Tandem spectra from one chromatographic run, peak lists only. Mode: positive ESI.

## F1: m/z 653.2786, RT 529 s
      No.   peak_mz     Abund
        1   80.9492        51
        2   83.0512        79
        3   90.9794        66
        4   99.0249       148
        5  133.0833        49
        6  147.1071        69
        7  184.0759        56
        8  237.1048        54
        9  255.0256        60
       10  329.1013       140
       11  353.0042        83
       12  353.9974        64
       13  409.0648       258
       14  410.0673       112
       15  485.0863        72
       16  504.3072        53
       17  541.1578       498
       18  542.1556       112
       19  543.1617        81
       20  597.2167      1000
       21  598.2236       232
       22  599.2202       173
       23  601.4142        58
       24  615.4505        58
       25  653.2787       667

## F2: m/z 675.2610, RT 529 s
      No.   peak_mz     Abund
        1   89.0614        95
        2  133.0889       100
        3  147.0986        66
        4  184.0728       146
        5  191.1317        57
        6  199.0948        89
        7  359.2154       119
        8  407.1400       405
        9  408.1462        69
       10  637.3928        53
       11  637.4395        74
       12  639.4628       171
       13  641.4044        50
       14  675.2611      1000

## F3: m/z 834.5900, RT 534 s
      No.   peak_mz     Abund
        1  103.0782        61
        2  133.0856        72
        3  146.9821        49
        4  184.0733      1000
        5  190.1578        50
        6  203.1692        47
        7  219.1693        70
        8  236.2394       173
        9  237.2455       141
       10  255.2538        47
       11  264.2662       190
       12  265.2735        97
       13  474.4648       138
       14  492.4771       598
       15  493.4765       354
       16  494.4797        46
       17  654.5257        56
       18  661.4337        67
       19  715.9224        44
       20  719.3892        53
       21  774.5698        83
       22  777.4593        88
       23  778.4739        53
       24  779.4962        70
       25  816.5731       110
       26  817.5724        70
       27  832.7027        50

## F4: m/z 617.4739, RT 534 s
      No.   peak_mz     Abund
        1  184.8887        55
        2  264.2676        40
        3  269.9379        52
        4  287.9420        54
        5  289.9416        54
        6  290.9227        46
        7  331.9508        67
        8  335.2167        91
        9  337.2344       241
       10  339.2516       217
       11  340.2524       103
       12  351.9606        64
       13  393.9701       180
       14  413.9732        65
       15  414.9664        45
       16  415.9717       166
       17  455.9888        99
       18  457.9796        61
       19  475.9901       199
       20  477.9840       300
       21  540.0046       995
       22  558.0154       368
       23  615.4584       543
       24  617.4726      1000

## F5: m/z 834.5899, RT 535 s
      No.   peak_mz     Abund
        1   89.0587        47
        2  133.0861        68
        3  184.0728       462
        4  191.1291        53
        5  193.1346        40
        6  236.2395       337
        7  237.2396       143
        8  254.2457        49
        9  264.2716       175
       10  265.2723        59
       11  462.4706        82
       12  463.4606        47
       13  474.4606       115
       14  476.4633        48
       15  492.4758      1000
       16  493.4809       294
       17  587.3524        41
       18  650.5801        52
       19  653.4733        59
       20  774.5703       107
       21  777.4585        82
       22  777.5430        61
       23  778.4730        68
       24  816.5797       260
       25  817.5767        55

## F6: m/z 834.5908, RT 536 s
      No.   peak_mz     Abund
        1  103.0754        59
        2  133.0834        62
        3  184.0736      1000
        4  185.0746        59
        5  186.0806        69
        6  191.1239        65
        7  194.0887        53
        8  236.2368       296
        9  264.2656       229
       10  265.2745        61
       11  318.7120        55
       12  350.2126        53
       13  353.2096        55
       14  446.3073        63
       15  474.4664        67
       16  474.4966        71
       17  475.4743       154
       18  492.4767       804
       19  493.4782       244
       20  494.4902       101
       21  584.3902        56
       22  650.5845        71
       23  661.4373        93
       24  774.5786       115
       25  778.4471        58
       26  816.5837        87
       27  817.5829       106
       28  832.5660        70

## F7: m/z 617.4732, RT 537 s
      No.   peak_mz     Abund
        1  123.0444        36
        2  144.0652        40
        3  186.0775        64
        4  204.0861        42
        5  264.2696        83
        6  267.9409        45
        7  269.9400        49
        8  291.9387        72
        9  331.9536        82
       10  335.2211        54
       11  337.2337        93
       12  339.2486        55
       13  351.9582        52
       14  353.9515        64
       15  391.9784        43
       16  393.9771       127
       17  413.9744       157
       18  415.9727        98
       19  455.9883       210
       20  457.9779        39
       21  475.9940       247
       22  477.9915       323
       23  540.0038       907
       24  558.0192       196
       25  602.0233        42
       26  615.4578       497
       27  617.4725      1000

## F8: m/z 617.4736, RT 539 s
      No.   peak_mz     Abund
        1   89.0592        22
        2  133.0945        17
        3  138.0566        29
        4  168.0653        22
        5  181.0842        20
        6  202.9780        18
        7  204.0849        23
        8  246.9227        18
        9  252.2688        27
       10  264.2683       102
       11  265.2724        43
       12  274.9287        19
       13  289.9393        23
       14  330.2491        23
       15  331.9560        36
       16  333.9464        22
       17  337.2347        78
       18  338.2380        26
       19  339.2473        46
       20  340.2575        23
       21  353.9544        19
       22  393.9657        60
       23  411.9844        33
       24  413.9762        23
       25  415.9787        52
       26  455.9846        50
       27  457.9760        19
       28  475.9901        79
       29  477.9922       174
       30  478.9875        19
       31  540.0070       329
       32  555.3703        20
       33  557.4500        22
       34  558.0142       141
       35  615.4587       117
       36  617.4751      1000

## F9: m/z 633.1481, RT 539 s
      No.   peak_mz     Abund
        1  123.0801        16
        2  173.0946        36
        3  175.1137        26
        4  196.1014        17
        5  201.0229        16
        6  225.0655        16
        7  285.0094        37
        8  341.0143        17
        9  355.0670        35
       10  356.0738        22
       11  357.0683        55
       12  358.0654        22
       13  548.3490        16
       14  598.3776        17
       15  630.4963        25
       16  631.4263        23
       17  633.1469      1000

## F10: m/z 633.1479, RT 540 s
      No.   peak_mz     Abund
        1   73.0469         7
        2  133.0871        11
        3  223.0612        24
        4  226.0412         7
        5  266.9967         7
        6  267.9995         6
        7  268.9963         8
        8  281.0500        19
        9  282.0592         7
       10  285.1717         7
       11  286.0081        17
       12  297.0879         8
       13  300.0619         8
       14  303.0578         8
       15  336.9493         6
       16  342.0209         8
       17  343.0108         7
       18  355.0680        23
       19  356.0703        24
       20  357.0695        47
       21  358.0706        10
       22  361.0231        10
       23  372.0993        13
       24  373.1057         9
       25  375.1017         8
       26  432.0892        10
       27  599.3641         6
       28  615.4161         7
       29  633.1486      1000

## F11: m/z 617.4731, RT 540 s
      No.   peak_mz     Abund
        1  138.0554        75
        2  139.0627        21
        3  144.0672        15
        4  204.0804        14
        5  256.2671        16
        6  264.2705       121
        7  269.0005        14
        8  289.9419        21
        9  335.2200        21
       10  337.2369        69
       11  339.2519       216
       12  340.2551        53
       13  342.0163        14
       14  353.9484        15
       15  373.9691        14
       16  393.9694        52
       17  395.9637        19
       18  413.9708        36
       19  415.9697        38
       20  455.9845        28
       21  457.9828        35
       22  475.9904        45
       23  477.9871       133
       24  502.5014        13
       25  540.0046       333
       26  558.0224        98
       27  614.4546        16
       28  615.4604        71
       29  615.5757        14
       30  617.4739      1000

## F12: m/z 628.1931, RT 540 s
      No.   peak_mz     Abund
        1   73.0472        87
        2  207.0305        54
        3  223.0638       465
        4  224.0669       125
        5  225.0580        64
        6  266.9971       224
        7  268.0025        60
        8  281.0510       193
        9  282.0507        60
       10  285.0101        94
       11  286.0102        65
       12  297.0831        66
       13  298.0853        74
       14  299.0623       166
       15  300.0669        51
       16  301.0674        56
       17  341.0190       127
       18  342.0158        51
       19  355.0691      1000
       20  356.0706       336
       21  357.0677       148
       22  359.0298       172
       23  360.0297        49
       24  371.1022       253
       25  372.1007       106
       26  373.0793        73
       27  429.0912        80

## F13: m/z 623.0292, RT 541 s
      No.   peak_mz     Abund
        1  331.9571        78
        2  351.9647        34
        3  353.9543        37
        4  393.9718       173
        5  413.9775        55
        6  415.9713        95
        7  455.9854        99
        8  457.9824        53
        9  475.9961       153
       10  477.9867       242
       11  540.0047       742
       12  541.0090        84
       13  558.0171       260
       14  619.4850        77
       15  620.4914        42
       16  623.0312      1000

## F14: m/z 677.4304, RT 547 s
      No.   peak_mz     Abund
        1   89.0595        85
        2  158.0887        44
        3  184.0735      1000
        4  185.0725        54
        5  235.1542        42
        6  328.1937        41
        7  359.2171        70
        8  361.2415        76
        9  362.2470        60
       10  546.3442        54
       11  639.4545       429
       12  640.4594       228
       13  641.4133        72
       14  641.4699       184

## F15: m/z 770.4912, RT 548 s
      No.   peak_mz     Abund
        1   89.0598        64
        2  103.0773        83
        3  133.0885        55
        4  147.1032        55
        5  159.1381        42
        6  184.0737      1000
        7  185.0772        48
        8  193.1323        56
        9  633.5094        69
       10  756.5470       197
       11  757.5530       113

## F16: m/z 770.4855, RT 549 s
      No.   peak_mz     Abund
        1   89.0593        53
        2  147.1011        93
        3  177.1131        54
        4  184.0733      1000
        5  191.1262       104
        6  205.1403        44
        7  237.1554        41
        8  307.1797        40
        9  756.5535       224
       10  757.5507        72

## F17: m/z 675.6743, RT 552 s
      No.   peak_mz     Abund
        1  184.0735      1000
        2  185.0764        58
        3  303.3046        62
        4  321.3138       119
        5  338.3416       499
        6  339.3452       129

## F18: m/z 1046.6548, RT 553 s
      No.   peak_mz     Abund
        1  360.3319        58
        2  368.7983        43
        3  531.7958        45
        4  697.5302        84
        5 1046.6561      1000

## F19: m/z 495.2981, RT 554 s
      No.   peak_mz     Abund
        1  157.0821        51
        2  158.1545        52
        3  184.0729        55
        4  493.2328        48
        5  495.2971      1000

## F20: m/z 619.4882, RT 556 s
      No.   peak_mz     Abund
        1  331.9539        51
        2  337.2341       170
        3  339.2509       966
        4  340.2535       159
        5  341.2573        39
        6  351.9601        47
        7  353.9576        41
        8  393.9677       108
        9  413.9785        81
       10  415.9680        87
       11  455.9863       101
       12  457.9815        51
       13  475.9937       112
       14  477.9873       311
       15  540.0040       720
       16  541.0128        68
       17  558.0168       203
       18  617.4756       354
       19  619.4902      1000

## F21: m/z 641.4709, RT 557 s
      No.   peak_mz     Abund
        1  184.8899        43
        2  343.2198        43
        3  361.2309      1000
        4  362.2359       123
        5  363.2447        44
        6  373.2982        43
        7  639.3085        43
        8  639.4550       172
        9  641.4675       410

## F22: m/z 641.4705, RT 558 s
      No.   peak_mz     Abund
        1  121.0118        42
        2  157.1019        55
        3  184.8910        44
        4  359.2171        71
        5  361.2314      1000
        6  362.2352       122
        7  391.3052        57
        8  639.4500        86
        9  641.4688       538

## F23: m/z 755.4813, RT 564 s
      No.   peak_mz     Abund
        1   89.0588       168
        2  103.0748        86
        3  133.0859       177
        4  173.1547        52
        5  179.1177        56
        6  184.0730      1000
        7  186.0401        72
        8  236.2115        52
        9  242.8528        52
       10  357.1775        54
       11  361.2235        82
       12  417.2585        80
       13  451.3443        56
       14  485.5604        52
       15  532.4736        57
       16  544.3364        80
       17  590.5018        52
       18  619.4971        80
       19  638.4539        68
       20  641.4790        77
       21  663.4470        52
       22  697.5359       132
       23  752.5232        58

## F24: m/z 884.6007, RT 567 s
      No.   peak_mz     Abund
        1  115.1134        28
        2  184.0733        81
        3  446.7159        21
        4  663.4468        20
        5  882.6427        22
        6  884.6037      1000

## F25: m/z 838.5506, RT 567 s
      No.   peak_mz     Abund
        1   89.0619        62
        2  131.1029        61
        3  145.1217        51
        4  177.1109        59
        5  184.0750      1000
        6  185.0697        85
        7  186.1259        50
        8  287.8526        51
        9  343.2272        52
       10  514.4656        59
       11  656.4854        46
       12  665.4570       101
       13  697.5123        77
       14  723.5355       189
       15  724.5279        66
       16  779.4721        94
       17  781.4915        69
       18  838.5538       242

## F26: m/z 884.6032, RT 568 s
      No.   peak_mz     Abund
        1  133.0816         5
        2  184.0743         5
        3  315.9592         6
        4  882.7025         6
        5  884.6042      1000

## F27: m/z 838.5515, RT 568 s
      No.   peak_mz     Abund
        1  159.1363        60
        2  184.0735      1000
        3  185.0773       130
        4  203.1612        72
        5  233.1922        61
        6  250.1534        53
        7  274.8352        64
        8  295.1507        58
        9  583.4547        66
       10  664.4608        63
       11  665.4703       103
       12  697.5269       110
       13  723.5354        74
       14  724.5497        84
       15  736.4631        57
       16  779.4725        95
       17  780.4633        66
       18  835.6343        60
       19  836.5928        64
       20  838.5499       268

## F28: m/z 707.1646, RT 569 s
      No.   peak_mz     Abund
        1   86.0946        97
        2  133.0851        81
        3  184.0734      1000
        4  185.0767       238
        5  186.0776       140
        6  356.0720        57
        7  431.0824        42
        8  703.5596        84
        9  707.1691       870

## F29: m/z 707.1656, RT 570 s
      No.   peak_mz     Abund
        1   86.0980        12
        2  133.0850        17
        3  184.0735       263
        4  185.0768        82
        5  186.0775        36
        6  223.0648        17
        7  355.0750        24
        8  356.0695        26
        9  357.0691        38
       10  358.0705        13
       11  361.0267        12
       12  373.0959        18
       13  703.5615        15
       14  707.1674      1000

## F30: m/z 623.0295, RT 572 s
      No.   peak_mz     Abund
        1  331.9519        60
        2  339.2513        60
        3  351.9603        45
        4  353.9534        36
        5  373.9626        36
        6  393.9700       107
        7  413.9784        83
        8  415.9698        77
        9  455.9854       146
       10  457.9809        54
       11  475.9928       128
       12  477.9867       250
       13  540.0035       730
       14  541.0063        82
       15  558.0131       276
       16  559.0157        35
       17  619.4857        51
       18  620.4954        42
       19  621.4404        42
       20  623.0291      1000

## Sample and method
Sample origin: Homo sapiens
Mass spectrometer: maXis
Sample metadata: clinical group: inflammatory bowel disease; material: blood serum
Data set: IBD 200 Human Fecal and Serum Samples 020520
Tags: human, fecal, IBD
MassIVE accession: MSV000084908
